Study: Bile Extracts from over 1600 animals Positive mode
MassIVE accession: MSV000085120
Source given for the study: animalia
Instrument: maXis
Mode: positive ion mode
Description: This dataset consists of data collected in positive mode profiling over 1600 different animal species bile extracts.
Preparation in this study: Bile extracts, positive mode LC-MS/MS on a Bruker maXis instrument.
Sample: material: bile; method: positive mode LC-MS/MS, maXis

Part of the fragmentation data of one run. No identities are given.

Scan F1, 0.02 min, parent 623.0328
331.9526 (141) 393.9703 (236) 413.9737 (165) 415.9733 (132) 455.9861 (169)
475.9954 (185) 477.9881 (409) 540.0051 (1000) 558.0185 (346) 623.0320 (960)

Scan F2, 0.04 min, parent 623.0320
393.9695 (191) 413.9767 (146) 415.9742 (150) 455.9865 (214) 475.9942 (209)
477.9914 (314) 540.0065 (1000) 541.0117 (128) 558.0163 (310) 623.0351 (952)

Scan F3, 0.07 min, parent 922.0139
130.9961 (49) 299.1265 (53) 301.1398 (161) 643.9873 (43) 648.8224 (43)
697.3623 (46) 922.0159 (1000)

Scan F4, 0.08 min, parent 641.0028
498.8959 (287) 602.0085 (1000) 603.0241 (425) 604.0389 (315)

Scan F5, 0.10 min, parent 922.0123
176.0661 (44) 301.1227 (88) 301.1516 (117) 422.8358 (41) 922.0128 (1000)

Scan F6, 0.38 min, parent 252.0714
135.0650 (83) 136.0633 (430) 148.0617 (344) 160.0647 (164) 162.0784 (1000)
163.0821 (173) 188.0561 (324) 192.0488 (744) 195.1122 (214) 234.0542 (103)

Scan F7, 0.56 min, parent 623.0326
393.9705 (229) 413.9759 (144) 415.9740 (190) 455.9887 (209) 475.9909 (252)
477.9905 (420) 540.0067 (973) 541.0070 (137) 558.0206 (351) 623.0325 (1000)

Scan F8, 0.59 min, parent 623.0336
331.9518 (133) 393.9719 (212) 413.9773 (170) 415.9771 (145) 455.9871 (184)
475.9946 (233) 477.9859 (400) 540.0059 (1000) 558.0189 (351) 623.0320 (944)

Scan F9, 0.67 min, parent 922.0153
175.9836 (50) 247.9809 (54) 278.9949 (53) 279.0867 (65) 285.9845 (50)
335.1114 (79) 349.0791 (63) 477.8786 (57) 672.1352 (59) 922.0146 (1000)

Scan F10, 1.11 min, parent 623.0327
331.9551 (137) 393.9693 (229) 413.9774 (173) 415.9737 (178) 455.9850 (216)
475.9942 (241) 477.9899 (391) 540.0046 (1000) 558.0187 (300) 623.0323 (907)

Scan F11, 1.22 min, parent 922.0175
148.0046 (65) 301.1381 (41) 304.0737 (109) 326.0322 (48) 326.0607 (39)
629.1302 (45) 790.0010 (48) 922.0181 (1000)

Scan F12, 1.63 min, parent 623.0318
331.9529 (140) 393.9737 (204) 415.9745 (131) 455.9904 (230) 475.9948 (245)
477.9890 (399) 540.0048 (1000) 541.0110 (129) 558.0182 (359) 623.0319 (880)

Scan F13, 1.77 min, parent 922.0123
271.1272 (46) 301.1465 (104) 454.9345 (45) 677.9928 (68) 922.0192 (1000)

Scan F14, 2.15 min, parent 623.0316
331.9537 (119) 393.9698 (289) 413.9737 (156) 415.9692 (152) 455.9854 (218)
475.9936 (253) 477.9898 (386) 540.0058 (1000) 558.0172 (336) 623.0329 (930)

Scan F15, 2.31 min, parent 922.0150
97.0899 (48) 251.0648 (45) 281.1007 (45) 301.1361 (112) 467.0898 (46)
563.1830 (42) 711.0666 (39) 789.9830 (68) 875.3190 (41) 922.0164 (1000)

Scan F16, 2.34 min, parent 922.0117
271.1091 (48) 543.0728 (50) 592.6336 (48) 630.2372 (52) 656.0657 (50)
922.0084 (1000)

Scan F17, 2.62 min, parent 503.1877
225.0753 (154) 225.1127 (1000) 226.1186 (153) 227.1219 (81) 284.1031 (75)
301.0246 (81) 301.0696 (628) 302.0819 (227) 307.1339 (84) 308.0790 (68)

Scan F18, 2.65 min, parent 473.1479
120.0150 (42) 130.0475 (36) 195.0621 (73) 201.0060 (36) 225.1030 (38)
226.0168 (134) 301.0290 (109) 301.0721 (1000) 302.0786 (107) 303.0749 (78)

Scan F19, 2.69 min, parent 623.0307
331.9533 (129) 393.9709 (308) 413.9763 (190) 455.9849 (216) 475.9929 (260)
477.9896 (427) 540.0045 (1000) 541.0096 (155) 558.0172 (371) 623.0331 (961)

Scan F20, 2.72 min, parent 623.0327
331.9547 (144) 393.9716 (258) 413.9763 (152) 415.9723 (164) 455.9864 (191)
475.9937 (199) 477.9882 (405) 540.0079 (1000) 558.0131 (344) 623.0323 (862)

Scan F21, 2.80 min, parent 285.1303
133.0660 (69) 141.0741 (70) 175.1211 (101) 189.0985 (72) 191.0703 (85)
219.0857 (88) 220.1046 (91) 227.0437 (108) 283.1495 (93) 285.1272 (1000)

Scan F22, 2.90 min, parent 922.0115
249.1655 (53) 295.1302 (97) 410.1223 (68) 484.1585 (52) 515.1497 (49)
629.1672 (74) 661.1456 (52) 666.1627 (51) 790.9954 (65) 922.0084 (1000)

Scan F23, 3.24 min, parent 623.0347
331.9537 (131) 393.9730 (216) 413.9753 (171) 415.9744 (159) 455.9885 (220)
475.9917 (204) 477.9882 (383) 540.0052 (1000) 558.0180 (321) 623.0328 (956)

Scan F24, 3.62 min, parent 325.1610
129.0739 (44) 152.0681 (49) 153.0695 (61) 171.0804 (45) 215.0288 (53)
228.0968 (45) 232.0941 (48) 233.0398 (242) 251.0486 (92) 325.1599 (1000)

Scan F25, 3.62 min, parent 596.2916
161.1333 (54) 255.2119 (104) 283.2394 (88) 383.3288 (425) 384.3344 (119)
401.3414 (157) 402.3425 (54) 436.3762 (1000) 437.3792 (315) 438.3880 (48)

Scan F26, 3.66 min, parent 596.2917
115.0798 (99) 143.1103 (122) 175.1516 (117) 283.2414 (100) 383.3296 (547)
384.3299 (120) 401.3322 (154) 402.3452 (107) 436.3755 (1000) 437.3807 (264)

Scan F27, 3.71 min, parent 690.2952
320.1622 (97) 489.1526 (104) 490.3923 (1000) 491.3181 (92) 491.3796 (189)
512.2908 (114) 512.3718 (569) 513.3677 (210) 530.3795 (507) 531.3821 (148)

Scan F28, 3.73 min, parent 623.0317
331.9548 (134) 393.9704 (256) 413.9766 (168) 415.9753 (131) 455.9880 (227)
475.9938 (216) 477.9902 (407) 540.0070 (1000) 558.0190 (356) 623.0340 (908)

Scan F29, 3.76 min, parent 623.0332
393.9706 (288) 413.9780 (168) 415.9738 (142) 455.9859 (194) 475.9937 (216)
477.9923 (415) 540.0067 (1000) 541.0107 (154) 558.0161 (335) 623.0327 (914)

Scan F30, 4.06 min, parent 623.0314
393.9694 (215) 413.9766 (160) 415.9712 (161) 455.9865 (181) 475.9951 (250)
477.9896 (438) 540.0065 (1000) 541.0118 (137) 558.0180 (317) 623.0310 (916)

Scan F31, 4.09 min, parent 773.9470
337.2518 (157) 338.2546 (43) 462.2658 (1000) 463.2689 (310) 464.2675 (86)
480.2763 (430) 481.2799 (123) 498.2863 (277) 499.2904 (86) 516.2981 (108)

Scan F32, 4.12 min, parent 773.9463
337.2514 (149) 338.2549 (41) 462.2656 (1000) 463.2693 (301) 464.2675 (84)
480.2763 (426) 481.2804 (131) 498.2866 (294) 499.2902 (89) 516.2977 (107)

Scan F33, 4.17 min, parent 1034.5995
337.2514 (124) 462.2660 (1000) 463.2692 (326) 464.2678 (94) 480.2762 (482)
481.2794 (158) 498.2870 (338) 499.2903 (112) 516.2971 (129) 1031.5931 (71)

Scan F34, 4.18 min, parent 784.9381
337.2505 (154) 462.2662 (1000) 463.2692 (294) 464.2669 (88) 480.2748 (365)
481.2796 (135) 498.2863 (220) 520.2700 (173) 538.2798 (853) 539.2825 (239)

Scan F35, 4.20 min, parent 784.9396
337.2523 (180) 462.2663 (1000) 463.2708 (270) 464.2642 (92) 480.2763 (403)
481.2784 (120) 498.2874 (242) 520.2689 (206) 538.2786 (998) 539.2820 (293)

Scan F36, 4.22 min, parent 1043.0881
462.2679 (503) 480.2762 (548) 481.2808 (170) 498.2868 (632) 499.2915 (190)
516.2974 (402) 538.2798 (1000) 539.2814 (298) 1031.5952 (411) 1032.5984 (227)

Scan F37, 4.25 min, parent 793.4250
337.2511 (224) 462.2659 (1000) 463.2687 (271) 464.2639 (124) 480.2733 (294)
498.2891 (153) 538.2792 (555) 539.2824 (131) 554.2477 (124) 560.2680 (154)

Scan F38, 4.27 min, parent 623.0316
393.9710 (257) 413.9761 (180) 415.9724 (153) 455.9871 (226) 475.9958 (241)
477.9890 (460) 540.0059 (1000) 541.0073 (137) 558.0180 (372) 623.0301 (947)

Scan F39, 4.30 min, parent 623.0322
331.9546 (131) 393.9710 (274) 413.9770 (160) 415.9734 (162) 455.9878 (207)
475.9919 (249) 477.9896 (422) 540.0063 (1000) 558.0184 (374) 623.0315 (943)

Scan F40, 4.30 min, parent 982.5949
337.2521 (213) 338.2588 (80) 462.2676 (1000) 463.2668 (322) 464.2646 (126)
480.2779 (361) 481.2829 (131) 498.2902 (171) 499.2885 (59) 516.2939 (62)

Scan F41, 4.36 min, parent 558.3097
126.0234 (291) 213.1636 (238) 253.1965 (1000) 254.1983 (248) 271.2043 (414)
327.2696 (371) 361.2521 (237) 486.2588 (246) 555.2512 (229) 556.2498 (233)

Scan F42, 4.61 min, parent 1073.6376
464.2823 (80) 520.3082 (1000) 521.3117 (332) 522.3102 (101) 538.3185 (699)
539.3208 (222) 540.3188 (58) 556.3290 (167) 557.3367 (49) 574.3413 (45)

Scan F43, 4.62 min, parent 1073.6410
464.2820 (86) 520.3079 (1000) 521.3123 (331) 522.3087 (96) 538.3184 (674)
539.3206 (212) 540.3201 (68) 556.3303 (146) 557.3337 (49) 574.3375 (45)

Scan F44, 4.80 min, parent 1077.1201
399.3226 (414) 417.3360 (772) 457.3285 (371) 475.3415 (447) 479.2741 (417)
497.2937 (1000) 498.2961 (408) 515.3046 (310) 533.3101 (417) 555.2989 (857)

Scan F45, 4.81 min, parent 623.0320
393.9701 (245) 413.9767 (163) 415.9733 (174) 455.9850 (205) 475.9944 (250)
477.9890 (390) 540.0056 (1000) 541.0088 (133) 558.0175 (358) 623.0316 (931)

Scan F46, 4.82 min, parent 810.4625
399.3243 (577) 417.3361 (583) 457.3252 (473) 475.3405 (1000) 476.3412 (296)
479.2788 (285) 497.2895 (304) 555.2878 (334) 571.2629 (616) 572.2669 (272)

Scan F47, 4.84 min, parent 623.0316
331.9536 (146) 393.9690 (237) 413.9769 (176) 415.9744 (154) 455.9891 (246)
475.9935 (244) 477.9895 (411) 540.0059 (1000) 558.0172 (345) 623.0308 (897)

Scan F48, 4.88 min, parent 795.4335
381.3163 (50) 399.3250 (140) 417.3362 (72) 439.3159 (305) 440.3168 (70)
457.3273 (1000) 458.3316 (265) 475.3377 (723) 476.3419 (210) 555.2963 (69)

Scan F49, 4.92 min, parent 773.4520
127.1125 (76) 363.3026 (133) 381.3142 (748) 382.3172 (178) 399.3246 (1000)
400.3272 (258) 417.3358 (696) 418.3401 (205) 479.2816 (51) 497.2949 (62)

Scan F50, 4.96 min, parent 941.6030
355.2630 (215) 373.2714 (195) 381.3146 (342) 382.3234 (86) 399.3255 (1000)
400.3276 (241) 417.3365 (853) 418.3361 (303) 479.2762 (159) 497.2909 (210)

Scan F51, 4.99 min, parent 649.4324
145.1030 (67) 147.1179 (79) 213.1672 (87) 245.1517 (79) 319.2385 (104)
337.2517 (79) 355.2644 (1000) 356.2637 (296) 373.2708 (101) 374.2669 (95)

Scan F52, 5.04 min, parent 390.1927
108.0121 (53) 134.0254 (51) 152.0379 (1000) 153.0426 (60) 236.1979 (80)
262.2190 (91) 308.2180 (102) 344.1864 (406) 345.1850 (83) 346.1810 (42)

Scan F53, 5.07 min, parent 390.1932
108.0100 (65) 149.0215 (72) 152.0385 (1000) 236.2007 (167) 262.2187 (133)
273.1417 (84) 308.2207 (94) 344.1857 (339) 345.1857 (104) 390.1931 (86)

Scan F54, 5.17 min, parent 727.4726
457.3247 (78) 470.3250 (354) 471.3115 (197) 473.2358 (65) 473.3221 (1000)
474.3241 (349) 475.3314 (226) 485.3176 (80) 487.3397 (294) 488.3419 (86)

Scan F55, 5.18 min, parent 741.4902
470.3188 (172) 471.3138 (255) 473.3211 (730) 474.3262 (177) 485.3153 (340)
487.3331 (1000) 488.3410 (282) 489.3133 (283) 489.3504 (329) 501.3181 (357)

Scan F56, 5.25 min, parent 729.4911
253.1949 (44) 265.1411 (147) 407.2920 (41) 425.3021 (123) 472.3384 (351)
473.3320 (159) 486.3392 (38) 487.3385 (1000) 488.3391 (328) 489.3216 (44)

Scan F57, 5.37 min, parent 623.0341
331.9539 (173) 393.9728 (237) 413.9746 (179) 415.9734 (138) 455.9868 (212)
475.9934 (226) 477.9893 (414) 540.0058 (1000) 558.0167 (395) 623.0320 (971)

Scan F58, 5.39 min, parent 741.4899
277.1401 (389) 278.1434 (56) 485.3205 (20) 487.3375 (1000) 488.3404 (305)
489.3442 (54) 505.3506 (90) 506.3534 (23)

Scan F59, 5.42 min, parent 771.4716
237.1481 (367) 303.1568 (202) 365.3193 (1000) 366.3228 (260) 383.3296 (899)
384.3306 (230) 463.2840 (223) 481.2973 (215) 487.3398 (188) 488.3394 (133)

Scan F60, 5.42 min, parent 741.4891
277.1395 (323) 303.1544 (104) 457.2903 (113) 458.2969 (119) 459.3069 (327)
460.3020 (123) 485.3225 (81) 487.3377 (1000) 488.3389 (417) 505.3510 (122)
